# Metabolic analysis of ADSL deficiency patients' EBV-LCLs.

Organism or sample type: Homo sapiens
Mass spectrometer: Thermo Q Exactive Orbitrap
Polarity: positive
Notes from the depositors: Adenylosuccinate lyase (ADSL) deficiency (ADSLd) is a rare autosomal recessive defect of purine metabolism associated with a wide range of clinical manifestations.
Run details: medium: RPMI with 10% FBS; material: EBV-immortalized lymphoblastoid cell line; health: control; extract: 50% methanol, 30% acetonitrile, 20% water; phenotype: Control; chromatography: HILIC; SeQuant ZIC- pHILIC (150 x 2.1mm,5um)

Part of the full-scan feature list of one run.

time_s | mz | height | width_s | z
186 | 360.047 | 8.9e4 | 29 | -
186 | 190.957 | 8.7e4 | 30 | -
187 | 86.096 | 9.3e5 | 5 | -
187 | 101.074 | 9.1e4 | 23 | -
187 | 416.212 | 9.1e4 | 28 | -
188 | 99.055 | 3.4e5 | 301 | -
188 | 236.073 | 1.7e5 | 48 | -
188 | 137.046 | 1.2e5 | 11 | -
188 | 200.092 | 1.1e5 | 28 | -
189 | 156.065 | 3.0e5 | 27 | -
189 | 269.101 | 2.8e5 | 11 | -
189 | 251.077 | 2.3e5 | 10 | -
189 | 273.059 | 1.0e5 | 9 | -
189 | 374.326 | 9.4e4 | 14 | -
191 | 353.116 | 5.0e5 | 29 | -
191 | 479.192 | 3.4e5 | 10 | 1
191 | 226.068 | 1.1e5 | 23 | -
191 | 179.128 | 1.0e5 | 35 | -
191 | 257.113 | 1.0e5 | 13 | -
191 | 187.058 | 1.0e5 | 24 | -
191 | 182.056 | 8.7e4 | 11 | -
192 | 100.112 | 4.3e5 | 151 | -
192 | 180.044 | 1.4e5 | 80 | -
192 | 178.107 | 1.2e5 | 23 | -
192 | 158.096 | 8.9e4 | 52 | -
193 | 258.108 | 2.3e5 | 11 | -
193 | 342.336 | 1.0e5 | 32 | -
193 | 208.064 | 9.3e4 | 19 | -
194 | 280.090 | 1.1e5 | 11 | -
194 | 256.059 | 1.1e5 | 58 | -
196 | 112.051 | 3.1e5 | 14 | -
196 | 120.066 | 1.1e5 | 29 | -
197 | 111.117 | 6.0e5 | 121 | -
197 | 127.050 | 3.3e5 | 27 | -
197 | 98.984 | 2.9e5 | 41 | -
197 | 162.112 | 1.2e5 | 30 | -
197 | 212.063 | 1.1e5 | 10 | -
197 | 472.175 | 9.1e4 | 18 | -
197 | 214.117 | 8.6e4 | 23 | -
198 | 315.158 | 1.5e5 | 47 | -
199 | 114.055 | 9.3e5 | 10 | -
201 | 215.139 | 2.5e5 | 16 | -
201 | 174.076 | 1.7e5 | 32 | -
201 | 96.044 | 1.5e5 | 15 | -
201 | 126.066 | 8.8e4 | 8 | -
202 | 141.066 | 8.6e5 | 28 | -
202 | 258.170 | 1.6e5 | 16 | -
203 | 354.120 | 1.2e5 | 24 | -
205 | 296.051 | 1.1e5 | 39 | -
206 | 114.078 | 2.9e5 | 8 | -
206 | 114.101 | 1.2e5 | 11 | -
207 | 177.075 | 4.2e5 | 15 | -
207 | 139.018 | 3.4e5 | 83 | -
207 | 98.984 | 2.8e5 | 14 | -
207 | 114.073 | 1.8e5 | 10 | -
207 | 148.060 | 1.2e5 | 16 | -
207 | 188.958 | 1.0e5 | 9 | -
208 | 228.269 | 8.3e5 | 43 | 1
208 | 152.022 | 3.0e5 | 10 | -
208 | 186.076 | 2.2e5 | 85 | -
208 | 155.093 | 1.9e5 | 11 | -
208 | 442.064 | 1.2e5 | 10 | -
208 | 289.047 | 9.4e4 | 8 | -
210 | 115.063 | 1.0e6 | 11 | -
210 | 249.107 | 4.3e5 | 9 | -
210 | 440.067 | 1.5e5 | 11 | -
210 | 219.136 | 1.3e5 | 8 | -
210 | 220.182 | 1.2e5 | 8 | -
210 | 180.159 | 1.2e5 | 95 | -
210 | 217.014 | 8.9e4 | 9 | -
211 | 115.087 | 9.2e5 | 11 | -
211 | 137.069 | 3.4e5 | 11 | -
211 | 146.118 | 3.3e5 | 15 | -
211 | 352.198 | 2.1e5 | 11 | -
211 | 279.131 | 1.5e5 | 9 | -
212 | 325.154 | 4.8e5 | 15 | -
212 | 235.129 | 1.7e5 | 11 | -
212 | 288.225 | 1.2e5 | 64 | -
213 | 352.165 | 2.8e5 | 16 | -
213 | 114.032 | 2.0e5 | 14 | -
213 | 307.143 | 9.4e4 | 10 | -
213 | 151.087 | 8.9e4 | 40 | -
215 | 126.055 | 4.3e5 | 203 | -
215 | 204.087 | 1.7e5 | 70 | -
215 | 286.201 | 1.1e5 | 8 | -
216 | 141.113 | 9.6e5 | 86 | -
216 | 114.055 | 8.1e5 | 10 | -
216 | 158.118 | 6.4e5 | 15 | -
216 | 229.155 | 6.0e5 | 15 | 1
216 | 188.035 | 2.4e5 | 11 | -
216 | 147.113 | 1.8e5 | 23 | -
216 | 150.076 | 1.2e5 | 13 | -
216 | 372.186 | 1.2e5 | 28 | -
216 | 117.066 | 1.2e5 | 18 | -
216 | 109.076 | 1.1e5 | 9 | -
216 | 200.201 | 1.0e5 | 49 | -
216 | 124.092 | 9.4e4 | 8 | -
216 | 221.138 | 8.9e4 | 37 | -
216 | 236.113 | 8.7e4 | 15 | -
217 | 203.103 | 4.9e5 | 26 | -
